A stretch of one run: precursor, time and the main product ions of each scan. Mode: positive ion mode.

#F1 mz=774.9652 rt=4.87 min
mz_array: [73.030, 73.066, 80.057, 87.046, 89.062, 102.070, 113.062, 117.094, 124.084, 131.074, 133.089, 134.092, 144.081, 146.098, 155.103, 161.122, 166.094, 168.111, 175.101, 177.117, 178.120, 188.109, 190.125, 199.131, 210.121, 212.138, 219.126, 221.144, 232.134, 243.157, 254.149, 265.171, 309.196, 353.229, 397.255, 774.962]
intensity_array: [4, 4, 4, 14, 48, 16, 5, 10, 28, 7, 100, 8, 8, 22, 22, 4, 11, 12, 9, 68, 5, 11, 9, 22, 8, 4, 5, 32, 5, 10, 5, 12, 8, 4, 4, 3]

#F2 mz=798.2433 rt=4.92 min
mz_array: [73.030, 80.054, 87.044, 89.060, 102.067, 117.092, 124.081, 131.069, 133.086, 134.088, 144.076, 146.094, 155.099, 159.101, 161.117, 166.090, 168.106, 175.094, 177.112, 178.115, 188.104, 190.121, 199.124, 210.117, 212.133, 219.122, 221.138, 232.130, 235.797, 243.153, 254.146, 265.162, 276.156, 309.190, 353.216, 397.245]
intensity_array: [4, 4, 10, 44, 18, 12, 33, 11, 100, 6, 6, 19, 28, 6, 8, 13, 19, 12, 82, 9, 8, 15, 21, 6, 6, 9, 39, 8, 4, 12, 6, 13, 4, 9, 4, 5]

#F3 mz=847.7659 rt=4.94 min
mz_array: [80.055, 87.044, 89.059, 102.067, 113.060, 117.091, 124.081, 131.071, 133.086, 134.089, 144.078, 146.093, 155.098, 161.118, 166.090, 168.106, 175.095, 177.112, 178.116, 188.103, 190.121, 199.125, 210.116, 219.121, 221.139, 232.128, 235.793, 243.150, 254.142, 265.163, 276.156, 298.166, 309.190, 353.215, 397.241, 485.290]
intensity_array: [4, 12, 41, 11, 5, 13, 17, 9, 100, 9, 10, 16, 17, 7, 15, 15, 12, 74, 7, 19, 8, 18, 13, 8, 34, 18, 6, 10, 11, 17, 9, 4, 8, 5, 5, 5]

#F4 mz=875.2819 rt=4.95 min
mz_array: [87.044, 89.060, 102.067, 113.060, 117.091, 124.080, 131.070, 133.086, 134.088, 144.076, 146.094, 155.099, 166.090, 168.107, 175.096, 177.112, 178.115, 188.103, 190.119, 199.125, 201.112, 210.115, 212.134, 219.122, 221.138, 232.129, 243.152, 254.143, 265.164, 287.175, 309.189, 353.217, 397.244, 485.296, 529.321, 873.754]
intensity_array: [10, 43, 9, 6, 14, 17, 11, 100, 7, 5, 14, 20, 8, 13, 13, 76, 6, 11, 12, 21, 5, 12, 8, 9, 40, 10, 19, 7, 22, 5, 13, 10, 6, 7, 5, 8]

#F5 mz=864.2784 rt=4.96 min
mz_array: [87.044, 89.060, 102.067, 117.091, 124.080, 131.070, 133.085, 134.091, 144.077, 146.093, 155.099, 161.118, 166.088, 168.106, 175.097, 177.111, 178.115, 188.103, 190.120, 199.126, 210.117, 212.132, 219.120, 221.138, 232.131, 243.149, 245.141, 254.141, 263.146, 265.165, 276.156, 287.174, 309.193, 353.216, 397.241, 441.269]
intensity_array: [16, 64, 13, 16, 25, 17, 100, 9, 10, 27, 25, 7, 9, 21, 17, 95, 6, 12, 9, 33, 11, 9, 9, 53, 10, 13, 6, 10, 6, 30, 9, 10, 17, 9, 11, 6]

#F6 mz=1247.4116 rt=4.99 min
mz_array: [131.067, 133.084, 161.120, 177.108, 199.122, 221.135, 265.161, 267.185, 283.171, 353.204, 486.297, 529.322, 582.337, 714.699, 731.797, 749.452, 766.147, 793.461, 827.481, 1120.472, 1245.383, 1245.696]
intensity_array: [22, 100, 25, 65, 19, 19, 29, 18, 21, 19, 21, 19, 22, 22, 20, 19, 18, 19, 18, 19, 93, 81]

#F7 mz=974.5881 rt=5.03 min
mz_array: [87.040, 89.056, 113.056, 117.085, 124.076, 131.064, 133.081, 134.083, 146.088, 155.089, 159.098, 161.110, 166.083, 168.100, 175.087, 177.105, 178.107, 190.113, 199.117, 212.126, 219.115, 221.129, 232.117, 234.137, 243.142, 254.131, 263.135, 265.152, 287.163, 309.179, 331.188, 353.203, 355.217, 397.224, 441.247, 485.274]
intensity_array: [7, 29, 6, 10, 9, 8, 100, 6, 14, 5, 5, 13, 9, 17, 15, 82, 5, 11, 16, 9, 6, 45, 9, 7, 18, 6, 4, 27, 7, 13, 4, 7, 7, 7, 8, 10]

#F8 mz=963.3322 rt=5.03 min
mz_array: [87.043, 89.056, 117.088, 124.076, 131.067, 133.080, 144.072, 146.085, 155.090, 157.078, 159.094, 161.111, 166.084, 168.099, 175.088, 177.103, 178.108, 199.118, 212.123, 221.128, 227.122, 243.141, 265.152, 276.142, 287.164, 309.180, 310.182, 353.201, 397.227, 441.255, 485.273, 529.292, 573.324, 617.349, 793.439, 859.981]
intensity_array: [9, 52, 15, 22, 20, 100, 8, 10, 17, 9, 7, 12, 7, 35, 30, 77, 13, 38, 8, 70, 7, 41, 49, 7, 7, 22, 10, 12, 20, 14, 10, 7, 10, 9, 7, 7]

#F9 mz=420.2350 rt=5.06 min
mz_array: [130.061, 166.081, 180.097, 277.128, 280.116, 295.135, 296.139, 297.138]
intensity_array: [19, 33, 10, 5, 5, 100, 21, 5]

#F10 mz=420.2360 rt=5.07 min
mz_array: [130.063, 164.067, 166.083, 167.083, 180.097, 235.119, 236.124, 277.127, 280.114, 286.020, 295.138, 296.140]
intensity_array: [24, 5, 35, 3, 10, 4, 4, 6, 7, 8, 100, 21]

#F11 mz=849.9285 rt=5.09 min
mz_array: [80.054, 87.042, 89.059, 102.066, 115.074, 117.088, 124.080, 131.068, 133.085, 134.087, 144.076, 146.093, 155.098, 166.088, 168.106, 175.086, 177.112, 178.112, 187.088, 188.100, 199.122, 203.131, 221.109, 221.138, 232.128, 243.143, 247.118, 254.143, 262.137, 309.195, 349.178, 383.192]
intensity_array: [5, 19, 71, 18, 7, 10, 23, 6, 100, 11, 15, 31, 12, 15, 9, 5, 46, 7, 7, 16, 15, 6, 8, 14, 6, 7, 6, 19, 6, 6, 9, 5]

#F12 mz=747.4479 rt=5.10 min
mz_array: [73.029, 80.054, 87.044, 89.059, 102.067, 113.057, 117.090, 124.079, 131.070, 133.085, 134.087, 144.075, 146.093, 155.097, 159.101, 166.089, 168.106, 175.094, 177.111, 178.116, 188.100, 190.121, 199.123, 210.114, 212.132, 219.118, 221.135, 232.125, 243.152, 254.139, 265.160, 298.166, 309.189, 331.175, 393.206, 745.414]
intensity_array: [6, 12, 23, 51, 27, 9, 10, 39, 8, 100, 8, 24, 28, 17, 4, 24, 17, 8, 73, 5, 19, 8, 16, 11, 4, 4, 26, 12, 6, 10, 9, 4, 5, 4, 4, 6]

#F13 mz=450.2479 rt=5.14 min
mz_array: [73.028, 130.064, 149.011, 160.076, 161.077, 164.069, 166.086, 180.099, 243.931, 250.109, 293.135, 299.128, 310.135, 325.154, 326.160, 349.114, 401.107, 429.252]
intensity_array: [5, 8, 9, 52, 8, 7, 21, 9, 5, 8, 6, 5, 7, 100, 19, 5, 6, 6]

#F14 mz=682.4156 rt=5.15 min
mz_array: [73.027, 80.054, 87.043, 89.059, 102.067, 113.061, 117.090, 124.081, 131.069, 133.086, 144.077, 146.095, 155.099, 159.098, 166.090, 168.106, 175.093, 177.112, 178.114, 188.104, 190.119, 193.109, 199.127, 210.116, 212.133, 221.135, 232.131, 237.874, 250.803, 254.141, 265.166, 320.177, 393.209, 437.236, 525.291, 569.310]
intensity_array: [12, 8, 9, 56, 20, 7, 9, 51, 5, 100, 20, 28, 18, 5, 27, 16, 14, 63, 9, 16, 12, 11, 15, 10, 6, 13, 14, 5, 6, 15, 8, 5, 5, 9, 6, 5]

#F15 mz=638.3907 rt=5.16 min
mz_array: [73.029, 73.064, 80.054, 87.044, 89.059, 102.067, 111.075, 113.059, 117.091, 124.080, 131.069, 133.086, 134.089, 137.062, 144.077, 146.094, 155.100, 159.104, 164.094, 166.092, 168.107, 175.095, 177.112, 188.105, 190.122, 210.119, 212.132, 221.139, 232.130, 254.144, 265.163, 276.155, 301.153, 375.194, 393.210, 481.262]
intensity_array: [21, 8, 12, 11, 56, 37, 5, 4, 5, 41, 12, 100, 6, 5, 24, 19, 16, 4, 5, 18, 17, 6, 55, 17, 5, 13, 4, 20, 11, 10, 5, 6, 5, 5, 4, 5]

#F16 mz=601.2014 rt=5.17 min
mz_array: [73.028, 80.055, 87.045, 89.060, 102.068, 117.090, 124.080, 131.069, 133.086, 134.088, 135.100, 144.078, 146.093, 155.100, 166.090, 168.106, 175.095, 177.112, 178.116, 188.103, 199.124, 210.116, 221.139, 232.129, 235.795, 249.116, 254.145, 279.823, 309.192, 375.200, 393.208, 463.255, 525.289, 560.314, 569.310, 584.974]
intensity_array: [10, 19, 11, 53, 28, 12, 40, 8, 100, 8, 4, 17, 15, 8, 23, 8, 8, 46, 5, 21, 4, 14, 17, 5, 5, 5, 5, 6, 6, 5, 4, 4, 7, 5, 5, 4]

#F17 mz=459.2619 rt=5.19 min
mz_array: [103.038, 139.057, 162.113, 163.117, 252.147, 286.864, 298.146, 400.170]
intensity_array: [16, 5, 100, 19, 5, 5, 17, 6]

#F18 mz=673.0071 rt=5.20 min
mz_array: [73.028, 80.055, 87.045, 89.059, 102.067, 113.059, 117.094, 124.080, 131.064, 133.086, 144.077, 146.093, 155.100, 166.089, 168.107, 175.096, 177.112, 178.117, 188.104, 190.119, 199.125, 210.115, 212.135, 221.118, 221.140, 232.131, 243.152, 254.143, 265.147, 283.173, 309.191, 310.188, 406.213, 516.275, 551.329, 657.365]
intensity_array: [6, 32, 18, 48, 41, 11, 6, 35, 7, 100, 24, 23, 19, 11, 20, 12, 68, 8, 23, 9, 13, 14, 10, 6, 15, 17, 10, 11, 6, 7, 18, 5, 5, 6, 5, 8]

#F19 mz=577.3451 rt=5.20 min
mz_array: [73.029, 80.055, 87.043, 89.060, 102.068, 117.091, 124.082, 131.068, 133.087, 137.063, 144.077, 146.093, 155.098, 164.091, 166.090, 175.094, 177.113, 187.098, 188.102, 203.126, 210.116, 219.114, 221.136, 232.128, 236.127, 265.144, 265.168, 347.172, 349.196, 371.233, 393.209, 481.271, 525.279, 569.334, 570.319, 577.343]
intensity_array: [10, 23, 11, 52, 40, 12, 29, 9, 100, 10, 23, 27, 16, 8, 18, 13, 48, 9, 33, 7, 13, 7, 17, 13, 6, 9, 7, 7, 7, 9, 9, 7, 7, 7, 7, 9]

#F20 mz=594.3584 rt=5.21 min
mz_array: [73.028, 80.054, 87.044, 89.060, 102.068, 124.080, 131.072, 133.086, 134.088, 144.076, 146.094, 149.085, 155.100, 166.090, 168.111, 175.098, 177.112, 180.104, 188.101, 193.111, 199.125, 203.100, 210.119, 221.138, 232.130, 243.120, 301.156, 303.170, 304.182, 343.165, 344.172, 393.212, 557.302, 568.289, 591.317, 592.320]
intensity_array: [23, 25, 13, 77, 37, 78, 20, 100, 9, 33, 32, 9, 21, 33, 9, 9, 99, 21, 18, 14, 8, 12, 10, 44, 18, 8, 10, 73, 8, 26, 10, 11, 9, 8, 40, 22]

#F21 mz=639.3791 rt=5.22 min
mz_array: [73.029, 80.054, 87.043, 89.060, 90.061, 102.067, 111.077, 117.090, 124.080, 133.086, 144.077, 146.093, 149.086, 155.099, 166.089, 168.110, 174.070, 175.095, 177.112, 188.103, 199.105, 199.126, 210.119, 221.141, 232.126, 235.792, 247.119, 254.142, 262.128, 283.177, 309.191, 393.212, 437.236, 481.257, 516.293, 595.010]
intensity_array: [16, 19, 6, 78, 8, 45, 9, 13, 39, 100, 36, 30, 7, 28, 38, 11, 6, 7, 96, 29, 7, 14, 17, 16, 11, 8, 8, 20, 8, 8, 12, 11, 10, 8, 7, 6]

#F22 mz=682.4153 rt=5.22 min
mz_array: [73.029, 80.055, 87.045, 89.060, 102.068, 111.076, 113.059, 117.091, 124.081, 125.081, 133.085, 144.074, 146.094, 155.097, 166.089, 168.108, 175.086, 177.113, 188.103, 199.094, 199.124, 210.116, 221.138, 241.135, 243.152, 265.146, 265.167, 276.157, 283.176, 287.145, 349.182, 351.939, 437.242, 465.265, 581.831, 601.150]
intensity_array: [7, 13, 11, 61, 31, 11, 8, 5, 60, 7, 100, 17, 24, 12, 28, 10, 8, 57, 12, 6, 13, 15, 15, 7, 8, 9, 13, 6, 7, 10, 6, 9, 5, 7, 5, 7]

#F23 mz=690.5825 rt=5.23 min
mz_array: [80.053, 87.044, 89.060, 102.067, 124.081, 131.068, 133.085, 134.092, 144.075, 146.092, 155.099, 166.090, 168.109, 175.090, 177.112, 188.104, 190.118, 210.114, 212.133, 219.122, 221.137, 232.129, 243.151, 254.144, 265.167, 266.164, 298.160, 369.239, 415.254, 435.127, 435.213, 437.235, 438.764, 653.305, 668.915, 687.586]
intensity_array: [9, 12, 35, 30, 40, 5, 100, 10, 19, 15, 8, 21, 14, 10, 57, 10, 15, 20, 7, 6, 18, 7, 5, 12, 11, 7, 7, 5, 6, 6, 6, 13, 6, 6, 6, 8]

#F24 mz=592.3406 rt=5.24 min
mz_array: [73.028, 80.055, 87.044, 89.060, 90.064, 99.985, 102.067, 124.081, 133.086, 134.089, 137.061, 144.077, 146.094, 155.096, 166.089, 174.071, 175.083, 177.112, 180.106, 188.105, 199.127, 203.103, 210.118, 221.138, 231.135, 232.129, 254.143, 276.152, 279.817, 303.169, 343.167, 361.182, 393.209, 464.217, 481.259, 569.312]
intensity_array: [8, 15, 7, 26, 6, 6, 60, 57, 100, 14, 6, 12, 25, 8, 7, 6, 7, 33, 25, 17, 9, 9, 16, 26, 7, 15, 8, 9, 9, 31, 10, 10, 7, 6, 6, 7]

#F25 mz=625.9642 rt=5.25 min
mz_array: [87.044, 89.059, 102.067, 124.081, 133.086, 144.078, 146.093, 166.091, 177.114, 188.103, 190.119, 199.124, 210.116, 254.143, 622.031, 623.032, 624.034]
intensity_array: [3, 12, 8, 11, 23, 5, 5, 4, 11, 5, 4, 3, 4, 3, 21, 100, 17]

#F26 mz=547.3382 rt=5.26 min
mz_array: [73.030, 80.054, 87.045, 88.045, 89.059, 100.989, 111.071, 123.119, 124.078, 131.071, 133.085, 134.096, 144.056, 144.074, 152.060, 160.995, 164.073, 177.117, 180.103, 181.105, 196.083, 208.062, 221.142, 222.087, 225.062, 243.148, 251.079, 257.166, 273.129, 284.132, 297.162, 298.168, 303.173, 422.249, 423.252, 525.289]
intensity_array: [14, 5, 11, 4, 27, 5, 4, 5, 9, 10, 17, 9, 4, 5, 13, 4, 4, 7, 100, 15, 6, 5, 7, 5, 5, 9, 9, 27, 5, 9, 26, 14, 25, 7, 7, 5]

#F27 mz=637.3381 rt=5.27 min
mz_array: [73.028, 73.063, 80.054, 87.045, 89.059, 102.067, 117.091, 124.082, 131.072, 133.086, 144.076, 146.094, 155.098, 164.104, 166.090, 168.107, 175.092, 177.112, 180.106, 188.102, 190.122, 199.126, 210.117, 213.120, 221.119, 221.140, 232.129, 283.176, 298.167, 345.146, 346.146, 405.198, 429.165, 481.250, 556.638, 611.040]
intensity_array: [9, 8, 18, 7, 54, 51, 8, 41, 14, 100, 28, 40, 20, 11, 45, 29, 7, 87, 9, 37, 19, 11, 13, 8, 14, 15, 25, 9, 8, 60, 18, 8, 8, 11, 7, 7]

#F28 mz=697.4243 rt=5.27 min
mz_array: [73.066, 80.051, 89.060, 102.067, 117.088, 118.096, 124.081, 125.084, 131.069, 133.086, 134.089, 144.077, 146.093, 155.100, 166.089, 168.110, 177.112, 188.102, 199.127, 210.116, 221.118, 221.136, 232.133, 259.140, 265.168, 285.140, 327.196, 344.823, 360.852, 385.874, 397.230, 442.255, 507.305, 579.637, 596.587]
intensity_array: [6, 6, 42, 18, 11, 7, 28, 5, 7, 100, 11, 11, 21, 11, 15, 12, 46, 20, 8, 21, 8, 11, 11, 5, 8, 6, 5, 5, 5, 7, 6, 6, 6, 5, 5]

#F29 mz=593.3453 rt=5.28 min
mz_array: [73.028, 80.054, 89.060, 102.068, 124.077, 133.086, 144.076, 166.087, 177.110, 180.102, 181.105, 303.170, 304.174, 343.167, 344.173, 345.179, 468.248, 469.250]
intensity_array: [4, 5, 9, 3, 16, 9, 4, 4, 6, 100, 21, 73, 11, 28, 11, 6, 11, 3]

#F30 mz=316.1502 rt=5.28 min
mz_array: [124.076, 138.091, 180.102, 181.106, 204.033, 204.933, 205.036, 214.913, 222.045, 223.046, 232.927, 240.053, 242.051, 256.261, 258.064, 281.162, 303.174, 314.339]
intensity_array: [26, 11, 100, 13, 28, 6, 7, 6, 47, 5, 6, 16, 5, 10, 8, 5, 15, 6]

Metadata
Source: Homo sapiens
Mass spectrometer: maXis
Preparation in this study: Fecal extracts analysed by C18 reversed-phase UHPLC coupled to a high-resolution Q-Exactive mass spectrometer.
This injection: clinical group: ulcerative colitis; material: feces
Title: IBD Severity Part 2 Human Samples
